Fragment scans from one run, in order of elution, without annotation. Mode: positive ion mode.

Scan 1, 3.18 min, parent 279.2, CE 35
mz;int
204.8;1.000
148.9;0.567
223.1;0.041
261.2;0.039
243.2;0.025

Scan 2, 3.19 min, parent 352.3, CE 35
mz;int
198.1;1.000
296.3;0.658
297.3;0.113
141.9;0.100
199.1;0.094
128.0;0.050
240.2;0.047
155.0;0.025

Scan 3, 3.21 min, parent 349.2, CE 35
mz;int
331.3;1.000
237.1;0.861
273.0;0.679
317.2;0.544
265.1;0.362
289.4;0.333
221.1;0.288
330.2;0.258
304.3;0.226
305.4;0.221
277.3;0.218
239.2;0.204
293.2;0.196
313.2;0.190
238.5;0.175
303.1;0.174
288.2;0.167
307.1;0.164
291.2;0.163
179.2;0.156
329.1;0.146
292.2;0.144
281.2;0.133
275.0;0.129
316.3;0.124
280.5;0.115
261.2;0.113
332.2;0.106
235.4;0.105
290.2;0.094
259.3;0.093
267.3;0.092
312.3;0.092
335.0;0.091
309.9;0.090
311.3;0.089

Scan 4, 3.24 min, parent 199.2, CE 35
mz;int
110.9;1.000
68.9;0.083

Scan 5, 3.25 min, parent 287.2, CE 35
mz;int
270.3;1.000
199.1;0.417
106.0;0.232
268.3;0.178
87.9;0.121
101.9;0.100
269.2;0.084
244.4;0.081
110.9;0.075
245.2;0.038
226.3;0.033
225.0;0.030
132.9;0.028
212.2;0.026
230.3;0.021
146.0;0.020

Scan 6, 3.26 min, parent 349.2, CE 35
mz;int
317.3;1.000
331.3;0.983
273.0;0.858
239.0;0.689
329.2;0.488
289.2;0.450
304.3;0.382
221.0;0.368
330.3;0.345
237.2;0.337
307.3;0.278
291.2;0.244
303.3;0.219
265.2;0.215
292.3;0.201
313.3;0.199
312.6;0.196
332.5;0.195
316.3;0.181
306.1;0.175
281.1;0.174
287.1;0.169
305.1;0.168
288.3;0.130
279.2;0.124
214.3;0.123
111.0;0.122
293.1;0.118
261.0;0.114
278.5;0.113
302.3;0.108
249.4;0.108
318.2;0.099
219.2;0.097
191.1;0.091
236.6;0.090

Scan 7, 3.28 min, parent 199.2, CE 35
mz;int
110.9;1.000
68.9;0.083

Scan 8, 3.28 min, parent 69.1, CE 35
mz;int
68.9;1.000
66.8;0.020

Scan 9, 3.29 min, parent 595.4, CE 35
mz;int
309.2;1.000

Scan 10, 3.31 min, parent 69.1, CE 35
mz;int
68.9;1.000
67.0;0.016

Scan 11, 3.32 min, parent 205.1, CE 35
mz;int
145.0;1.000
148.9;0.808
162.7;0.285
187.1;0.058
177.1;0.047
135.0;0.030

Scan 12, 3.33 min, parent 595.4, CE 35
mz;int
309.2;1.000
415.4;0.029

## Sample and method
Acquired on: Thermo LTQ XL
Run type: pooled QC
Sample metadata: chromatography: Reversed phase; Agilent Pursuit 5 C18 (150 x 2.1mm, 5um); material: Blood (plasma)
Dataset: Development of Novel Pancreatic Cancer Diagnostic Biomarkers via Lipidomic Profiling - Untargeted metabolomics in mice plasma
Accession: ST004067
